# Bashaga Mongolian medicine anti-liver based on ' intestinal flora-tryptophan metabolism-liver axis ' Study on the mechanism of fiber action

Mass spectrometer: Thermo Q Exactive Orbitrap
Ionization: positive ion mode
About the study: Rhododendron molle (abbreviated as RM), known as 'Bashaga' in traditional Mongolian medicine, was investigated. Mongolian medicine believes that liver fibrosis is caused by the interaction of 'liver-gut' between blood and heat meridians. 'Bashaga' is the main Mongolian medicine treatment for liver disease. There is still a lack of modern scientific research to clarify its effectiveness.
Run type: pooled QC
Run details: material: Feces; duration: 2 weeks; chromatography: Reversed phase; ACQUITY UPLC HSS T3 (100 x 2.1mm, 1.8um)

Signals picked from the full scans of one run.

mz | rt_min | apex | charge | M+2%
166.983 | 10.21 | 3.1e5 | - | -
193.007 | 10.21 | 3.1e5 | - | -
485.358 | 10.21 | 3.1e5 | - | -
140.951 | 10.21 | 2.9e5 | - | -
131.974 | 10.21 | 2.6e5 | - | -
157.994 | 10.21 | 2.5e5 | - | -
181.978 | 10.21 | 2.5e5 | - | -
111.519 | 10.25 | 2.0e6 | - | -
100.511 | 10.25 | 1.9e6 | - | -
140.996 | 10.25 | 1.3e6 | - | -
112.518 | 10.25 | 1.1e6 | - | -
378.335 | 10.25 | 7.6e5 | - | -
554.853 | 10.25 | 6.6e5 | - | -
552.876 | 10.25 | 5.9e5 | - | -
100.957 | 10.25 | 5.1e5 | - | -
201.235 | 10.25 | 4.6e5 | - | -
142.991 | 10.25 | 4.3e5 | - | -
674.931 | 10.25 | 4.0e5 | - | -
195.994 | 10.25 | 3.8e5 | - | -
112.967 | 10.25 | 3.7e5 | - | -
101.509 | 10.25 | 3.4e5 | - | -
699.421 | 10.25 | 2.9e5 | - | -
138.980 | 10.25 | 2.5e5 | - | -
139.994 | 10.25 | 2.5e5 | - | -
132.035 | 10.28 | 2.0e6 | - | -
331.284 | 10.28 | 2.0e6 | - | -
114.017 | 10.28 | 1.1e6 | - | -
121.024 | 10.28 | 1.0e6 | - | -
463.282 | 10.28 | 9.8e5 | - | -
191.107 | 10.28 | 7.3e5 | - | -
235.133 | 10.28 | 5.9e5 | - | -
196.017 | 10.32 | 2.3e6 | - | -
209.013 | 10.32 | 2.3e6 | - | -
112.520 | 10.32 | 2.3e6 | - | -
143.981 | 10.32 | 2.2e6 | - | -
723.388 | 10.32 | 1.6e6 | - | -
365.321 | 10.32 | 1.1e6 | - | -
203.180 | 10.32 | 9.5e5 | - | -
510.826 | 10.32 | 8.8e5 | - | -
142.984 | 10.32 | 8.2e5 | - | -
165.991 | 10.32 | 7.4e5 | - | -
177.164 | 10.32 | 7.2e5 | - | -
175.148 | 10.32 | 7.1e5 | - | -
399.326 | 10.32 | 6.2e5 | - | -
306.279 | 10.32 | 5.3e5 | - | -
117.960 | 10.32 | 5.0e5 | - | -
331.207 | 10.32 | 4.7e5 | - | -
257.226 | 10.32 | 4.7e5 | - | -
109.525 | 10.32 | 4.6e5 | - | -
374.727 | 10.32 | 4.5e5 | - | -
133.101 | 10.32 | 4.3e5 | - | -
188.979 | 10.32 | 4.1e5 | - | -
191.180 | 10.32 | 4.1e5 | - | -
203.971 | 10.32 | 3.9e5 | - | -
201.233 | 10.32 | 3.9e5 | - | -
457.330 | 10.32 | 3.8e5 | - | -
470.276 | 10.32 | 3.1e5 | - | -
208.015 | 10.32 | 3.0e5 | - | -
116.144 | 10.32 | 1.4e5 | - | -
361.167 | 10.35 | 2.4e6 | - | -
333.240 | 10.35 | 2.4e6 | - | -
136.022 | 10.35 | 1.7e6 | - | -
340.321 | 10.35 | 1.6e6 | - | -
475.286 | 10.35 | 1.5e6 | 2 | -
314.305 | 10.35 | 1.1e6 | - | -
954.635 | 10.35 | 9.7e5 | - | -
359.167 | 10.35 | 7.8e5 | - | -
178.991 | 10.35 | 7.1e5 | - | -
185.008 | 10.35 | 6.0e5 | - | -
180.990 | 10.35 | 5.4e5 | - | -
959.593 | 10.35 | 5.3e5 | - | -
663.423 | 10.35 | 5.1e5 | - | -
161.133 | 10.35 | 4.2e5 | - | -
998.660 | 10.35 | 3.4e5 | - | -
663.480 | 10.35 | 3.2e5 | - | -
243.002 | 10.35 | 3.0e5 | - | -
498.328 | 10.35 | 2.4e5 | - | -
728.405 | 10.35 | 2.2e5 | - | -
425.342 | 10.39 | 2.4e6 | - | -
443.352 | 10.39 | 2.1e6 | - | -
391.321 | 10.39 | 1.8e6 | - | -
312.677 | 10.39 | 1.4e6 | - | -
476.290 | 10.39 | 1.3e6 | - | -
629.475 | 10.39 | 1.1e6 | 1 | -
866.583 | 10.39 | 1.0e6 | - | -
631.455 | 10.39 | 9.2e5 | 1 | -
357.279 | 10.39 | 3.9e5 | - | -
629.417 | 10.39 | 3.4e5 | - | -
119.086 | 10.39 | 3.1e5 | - | -
489.231 | 10.39 | 2.6e5 | - | -
134.530 | 10.39 | 2.5e5 | - | -
394.332 | 10.43 | 2.2e6 | 1 | -
659.287 | 10.43 | 1.1e6 | - | -
439.320 | 10.43 | 7.0e5 | - | -
457.350 | 10.43 | 7.0e5 | - | -
871.539 | 10.43 | 6.3e5 | - | -
587.425 | 10.43 | 5.6e5 | - | -
630.442 | 10.43 | 4.0e5 | - | -
167.986 | 10.43 | 3.4e5 | - | -
139.982 | 10.43 | 2.9e5 | - | -
495.345 | 10.46 | 2.0e6 | - | -
822.557 | 10.46 | 1.3e6 | - | -
778.530 | 10.46 | 1.0e6 | - | -
600.416 | 10.46 | 1.0e6 | - | -
189.164 | 10.46 | 1.0e6 | - | -
783.486 | 10.46 | 9.9e5 | - | -
110.521 | 10.46 | 9.7e5 | - | -
827.512 | 10.46 | 8.9e5 | - | -
228.008 | 10.46 | 5.4e5 | - | -
473.363 | 10.46 | 5.2e5 | - | -
471.346 | 10.46 | 5.0e5 | - | -
145.981 | 10.46 | 5.0e5 | - | -
501.358 | 10.46 | 4.9e5 | - | -
658.401 | 10.46 | 4.8e5 | - | -
113.519 | 10.46 | 4.5e5 | - | -
184.018 | 10.46 | 2.4e5 | - | -
282.279 | 10.50 | 2.1e6 | - | -
223.989 | 10.50 | 2.0e6 | - | -
256.264 | 10.50 | 1.7e6 | - | -
455.316 | 10.50 | 1.3e6 | - | -
141.959 | 10.50 | 1.0e6 | - | -
108.518 | 10.50 | 6.3e5 | - | -
193.159 | 10.50 | 4.8e5 | - | -
269.227 | 10.50 | 4.6e5 | - | -
739.460 | 10.50 | 4.5e5 | - | -
409.346 | 10.50 | 3.5e5 | - | -
130.522 | 10.50 | 3.1e5 | - | -
195.009 | 10.50 | 3.0e5 | - | -
138.996 | 10.53 | 2.4e6 | - | -
527.355 | 10.53 | 1.7e6 | - | -
263.237 | 10.53 | 1.7e6 | - | -
226.012 | 10.53 | 1.4e6 | - | -
376.194 | 10.53 | 1.0e6 | - | -
335.167 | 10.53 | 9.5e5 | - | -
281.248 | 10.53 | 8.9e5 | - | -
153.011 | 10.53 | 8.6e5 | - | -
181.988 | 10.53 | 6.9e5 | - | -
224.012 | 10.53 | 5.6e5 | - | -
331.264 | 10.53 | 5.3e5 | - | -
201.234 | 10.53 | 4.6e5 | - | -
180.022 | 10.53 | 2.9e5 | - | -
445.277 | 10.53 | 2.9e5 | - | -
465.166 | 10.53 | 2.8e5 | - | -
473.309 | 10.53 | 1.8e5 | - | -
283.263 | 10.57 | 1.1e6 | - | -
227.627 | 10.57 | 1.0e6 | - | -
247.140 | 10.57 | 9.3e5 | - | -
188.001 | 10.57 | 9.2e5 | - | -
226.627 | 10.57 | 9.1e5 | - | -
383.331 | 10.57 | 4.8e5 | - | -
515.353 | 10.57 | 4.6e5 | - | -
122.072 | 10.57 | 4.2e5 | - | -
493.253 | 10.57 | 3.4e5 | - | -
521.385 | 10.60 | 1.7e6 | 2 | -
633.470 | 10.60 | 1.6e6 | 1 | -
613.444 | 10.60 | 1.5e6 | - | -
479.314 | 10.60 | 1.3e6 | 1 | -
293.247 | 10.60 | 1.2e6 | - | -
469.344 | 10.60 | 1.1e6 | - | -
513.338 | 10.60 | 9.3e5 | - | -
469.293 | 10.60 | 8.6e5 | - | -
523.862 | 10.60 | 8.1e5 | - | -
413.342 | 10.60 | 7.9e5 | - | -
629.440 | 10.60 | 7.5e5 | - | -
782.562 | 10.60 | 7.3e5 | - | -
661.465 | 10.60 | 6.5e5 | - | -
826.589 | 10.60 | 6.0e5 | - | -
659.449 | 10.60 | 5.0e5 | - | -
663.424 | 10.60 | 4.6e5 | - | -
371.241 | 10.60 | 4.6e5 | - | -
852.603 | 10.60 | 4.2e5 | - | -
963.602 | 10.60 | 3.9e5 | - | -
665.497 | 10.60 | 3.8e5 | - | -
498.271 | 10.60 | 3.4e5 | - | -
293.211 | 10.60 | 2.8e5 | - | -
406.330 | 10.60 | 2.8e5 | - | -
589.446 | 10.60 | 2.8e5 | - | -
641.476 | 10.60 | 2.6e5 | - | -
896.630 | 10.60 | 2.1e5 | - | -
501.849 | 10.64 | 2.2e6 | 2 | -
163.991 | 10.64 | 2.1e6 | - | -
631.491 | 10.64 | 1.5e6 | 1 | -
383.314 | 10.64 | 1.2e6 | - | -
378.194 | 10.64 | 1.1e6 | - | -
504.307 | 10.64 | 1.1e6 | 2 | -
479.350 | 10.64 | 9.6e5 | - | -
643.454 | 10.64 | 8.5e5 | 1 | -
110.519 | 10.64 | 7.0e5 | - | -
611.428 | 10.64 | 5.9e5 | - | -
356.316 | 10.64 | 5.8e5 | - | -
738.537 | 10.64 | 5.4e5 | - | -
808.577 | 10.64 | 3.5e5 | - | -
612.468 | 10.64 | 3.4e5 | - | -
574.455 | 10.64 | 2.9e5 | - | -
137.988 | 10.64 | 2.6e5 | - | -
514.323 | 10.64 | 2.5e5 | - | -
211.004 | 10.64 | 2.3e5 | - | -
419.352 | 10.64 | 2.2e5 | - | -
369.298 | 10.68 | 2.4e6 | - | -
936.683 | 10.68 | 1.0e6 | - | -
122.097 | 10.68 | 9.8e5 | - | -
190.050 | 10.68 | 1.9e5 | - | -
369.261 | 10.71 | 8.9e5 | - | -
460.301 | 10.71 | 8.2e5 | - | -
446.832 | 10.71 | 7.8e5 | - | -
764.551 | 10.71 | 5.2e5 | - | -
694.509 | 10.71 | 4.7e5 | - | -
545.383 | 10.71 | 4.1e5 | - | -
203.022 | 10.71 | 3.7e5 | - | -
183.989 | 10.71 | 3.1e5 | - | -
443.807 | 10.71 | 2.8e5 | - | -
662.411 | 10.71 | 2.5e5 | - | -
393.286 | 10.71 | 2.5e5 | - | -
461.363 | 10.75 | 2.1e6 | - | -
484.353 | 10.75 | 1.9e6 | 1 | -
442.168 | 10.75 | 1.8e6 | - | -
444.165 | 10.75 | 1.6e6 | 1 | 35
443.352 | 10.75 | 1.4e6 | - | -
435.810 | 10.75 | 1.3e6 | 2 | -
897.612 | 10.75 | 1.1e6 | - | -
363.290 | 10.75 | 7.9e5 | - | -
438.288 | 10.75 | 5.1e5 | - | -
445.368 | 10.75 | 3.8e5 | - | -
720.526 | 10.75 | 3.6e5 | - | -
243.003 | 10.75 | 2.6e5 | - | -
345.706 | 10.75 | 2.2e5 | - | -
853.585 | 10.78 | 2.1e6 | - | -
575.467 | 10.78 | 2.0e6 | 1 | -
123.079 | 10.78 | 1.3e6 | - | -
628.427 | 10.78 | 7.8e5 | - | -
602.433 | 10.78 | 7.5e5 | - | -
398.242 | 10.78 | 7.2e5 | - | -
600.416 | 10.78 | 6.7e5 | - | -
607.492 | 10.78 | 6.6e5 | - | -
415.358 | 10.78 | 6.4e5 | - | -
483.309 | 10.78 | 5.5e5 | - | -
191.180 | 10.78 | 3.9e5 | - | -
483.345 | 10.78 | 3.8e5 | - | -
670.365 | 10.78 | 2.8e5 | - | -
779.366 | 10.78 | 2.6e5 | - | -
200.228 | 10.82 | 1.5e6 | - | -
587.382 | 10.82 | 8.9e5 | - | -
435.309 | 10.82 | 5.2e5 | - | -
561.397 | 10.82 | 3.2e5 | - | -
120.015 | 10.82 | 2.3e5 | - | -
439.321 | 10.85 | 8.9e5 | - | -
111.067 | 10.85 | 2.6e5 | - | -
570.482 | 10.89 | 2.3e6 | - | -
421.310 | 10.89 | 1.4e6 | 1 | -
565.368 | 10.89 | 1.4e6 | - | -
399.326 | 10.89 | 1.3e6 | 1 | -
584.423 | 10.89 | 1.1e6 | 1 | 40
363.183 | 10.89 | 1.1e6 | - | -
307.263 | 10.89 | 9.5e5 | - | -
165.091 | 10.89 | 8.9e5 | - | -
130.154 | 10.89 | 6.8e5 | - | -
382.332 | 10.89 | 6.1e5 | - | -
401.342 | 10.89 | 5.8e5 | - | -
182.023 | 10.89 | 5.4e5 | - | -
441.331 | 10.89 | 5.1e5 | - | -
443.171 | 10.89 | 4.0e5 | - | -
380.301 | 10.89 | 3.8e5 | - | -
611.185 | 10.89 | 3.5e5 | - | -
440.228 | 10.89 | 2.9e5 | - | -
248.150 | 10.89 | 2.8e5 | - | -
100.013 | 10.89 | 2.3e5 | - | -
286.907 | 10.89 | 2.1e5 | - | -
520.839 | 10.93 | 1.9e6 | - | -
533.327 | 10.93 | 5.1e5 | 2 | -
718.585 | 10.93 | 3.7e5 | - | -
740.564 | 10.93 | 3.1e5 | - | -
145.986 | 10.93 | 2.3e5 | - | -
633.454 | 10.96 | 2.0e6 | 1 | -
296.295 | 10.96 | 4.1e5 | - | -
387.199 | 10.96 | 2.1e5 | - | -
226.952 | 10.96 | 1.7e5 | - | -
216.232 | 10.96 | 1.6e5 | - | -
930.636 | 11.00 | 2.4e6 | - | -
641.435 | 11.00 | 2.3e6 | 2 | -
621.899 | 11.00 | 1.9e6 | 2 | -
643.912 | 11.00 | 1.5e6 | 2 | -
281.248 | 11.00 | 1.2e6 | - | -
263.237 | 11.00 | 8.0e5 | - | -
670.468 | 11.00 | 6.0e5 | - | -
330.300 | 11.00 | 4.0e5 | - | -
573.317 | 11.00 | 3.1e5 | - | -
557.446 | 11.00 | 2.9e5 | - | -
143.959 | 11.00 | 2.3e5 | - | -
891.564 | 11.03 | 1.4e6 | - | -
886.610 | 11.03 | 1.4e6 | - | -
370.332 | 11.03 | 6.9e5 | - | -
542.390 | 11.03 | 4.6e5 | - | -
149.133 | 11.03 | 3.9e5 | - | -
847.538 | 11.07 | 2.2e6 | - | -
842.583 | 11.07 | 2.1e6 | 1 | -
191.180 | 11.07 | 1.5e6 | - | -
602.363 | 11.07 | 1.5e6 | 2 | -
175.148 | 11.07 | 1.5e6 | - | -
462.463 | 11.07 | 1.5e6 | - | -
215.180 | 11.07 | 1.4e6 | - | -
629.475 | 11.07 | 1.4e6 | - | -
229.195 | 11.07 | 1.4e6 | - | -
441.373 | 11.07 | 1.4e6 | 1 | -
315.268 | 11.07 | 1.3e6 | - | -
397.383 | 11.07 | 1.3e6 | 1 | -
233.190 | 11.07 | 1.1e6 | - | -
245.226 | 11.07 | 1.1e6 | - | -
219.174 | 11.07 | 1.1e6 | - | -
631.455 | 11.07 | 1.1e6 | - | -
205.195 | 11.07 | 1.1e6 | - | -
133.101 | 11.07 | 1.0e6 | - | -
423.362 | 11.07 | 9.9e5 | - | -
649.501 | 11.07 | 9.9e5 | - | -
163.148 | 11.07 | 9.6e5 | - | -
435.445 | 11.07 | 8.7e5 | - | -
161.133 | 11.07 | 8.6e5 | - | -
130.154 | 11.07 | 8.5e5 | - | -
611.429 | 11.07 | 8.4e5 | - | -
476.410 | 11.07 | 7.6e5 | - | -
247.206 | 11.07 | 7.4e5 | - | -
130.164 | 11.07 | 6.4e5 | - | -
109.102 | 11.07 | 6.0e5 | - | -
649.450 | 11.07 | 6.0e5 | - | -
522.855 | 11.07 | 5.9e5 | - | -
429.319 | 11.07 | 5.7e5 | - | -
261.222 | 11.07 | 5.6e5 | - | -
499.340 | 11.07 | 5.5e5 | - | -
675.422 | 11.07 | 5.3e5 | - | -
629.440 | 11.07 | 5.0e5 | - | -
504.441 | 11.07 | 4.9e5 | - | -
123.117 | 11.07 | 4.7e5 | - | -
693.476 | 11.07 | 4.6e5 | - | -
517.371 | 11.07 | 4.6e5 | - | -
415.394 | 11.07 | 4.4e5 | - | -
200.256 | 11.07 | 4.3e5 | - | -
737.502 | 11.07 | 4.1e5 | - | -
247.167 | 11.07 | 4.0e5 | - | -
135.117 | 11.07 | 3.8e5 | - | -
864.625 | 11.07 | 3.5e5 | - | -
326.378 | 11.07 | 3.3e5 | - | -
200.218 | 11.07 | 3.0e5 | - | -
165.114 | 11.07 | 3.0e5 | - | -
214.253 | 11.07 | 2.9e5 | - | -
821.602 | 11.07 | 2.9e5 | - | -
447.257 | 11.07 | 2.6e5 | - | -
270.331 | 11.07 | 2.4e5 | - | -
769.423 | 11.07 | 2.1e5 | - | -
200.162 | 11.07 | 2.0e5 | - | -
798.557 | 11.10 | 1.8e6 | - | -
284.295 | 11.10 | 1.6e6 | - | -
558.338 | 11.10 | 1.2e6 | - | -
413.324 | 11.10 | 1.1e6 | - | -
408.369 | 11.10 | 9.4e5 | - | -
633.506 | 11.10 | 7.4e5 | - | -
661.406 | 11.10 | 6.4e5 | - | -
498.364 | 11.10 | 4.3e5 | - | -
475.340 | 11.10 | 3.9e5 | - | -
536.325 | 11.14 | 1.9e6 | - | -
715.459 | 11.14 | 8.8e5 | - | -
527.360 | 11.14 | 7.7e5 | - | -
369.298 | 11.14 | 7.5e5 | - | -
429.337 | 11.14 | 7.1e5 | - | -
391.342 | 11.14 | 4.9e5 | - | -
512.336 | 11.17 | 2.1e6 | - | -
509.356 | 11.17 | 2.1e6 | 1 | -
554.176 | 11.17 | 1.1e6 | - | -
599.426 | 11.17 | 9.4e5 | - | -
430.331 | 11.17 | 8.3e5 | - | -
122.072 | 11.17 | 2.7e5 | - | -
304.300 | 11.17 | 2.5e5 | - | -
611.465 | 11.21 | 2.4e6 | 1 | -
643.454 | 11.21 | 1.9e6 | 1 | -
643.490 | 11.21 | 1.7e6 | - | -
555.399 | 11.21 | 1.6e6 | 1 | -
395.221 | 11.21 | 1.3e6 | - | -
568.566 | 11.21 | 8.9e5 | - | -
576.470 | 11.21 | 7.3e5 | - | -
635.486 | 11.21 | 6.8e5 | - | -
610.184 | 11.21 | 6.4e5 | - | -
603.498 | 11.21 | 6.3e5 | - | -
371.241 | 11.21 | 6.2e5 | - | -
605.476 | 11.21 | 6.2e5 | - | -
625.444 | 11.21 | 5.7e5 | - | -
399.272 | 11.21 | 5.7e5 | - | -
689.526 | 11.21 | 5.4e5 | - | -
573.451 | 11.21 | 5.3e5 | - | -
589.483 | 11.21 | 5.3e5 | - | -
309.279 | 11.21 | 5.2e5 | - | -
661.465 | 11.21 | 4.8e5 | - | -
631.359 | 11.21 | 4.6e5 | - | -
587.427 | 11.21 | 4.3e5 | - | -
277.216 | 11.21 | 4.2e5 | - | -
411.326 | 11.21 | 4.0e5 | - | -
393.298 | 11.21 | 4.0e5 | - | -
659.449 | 11.21 | 3.9e5 | - | -
747.442 | 11.21 | 3.9e5 | - | -
431.389 | 11.21 | 3.7e5 | - | -
605.314 | 11.21 | 3.7e5 | - | -
571.472 | 11.21 | 3.6e5 | - | -
606.509 | 11.21 | 3.4e5 | - | -
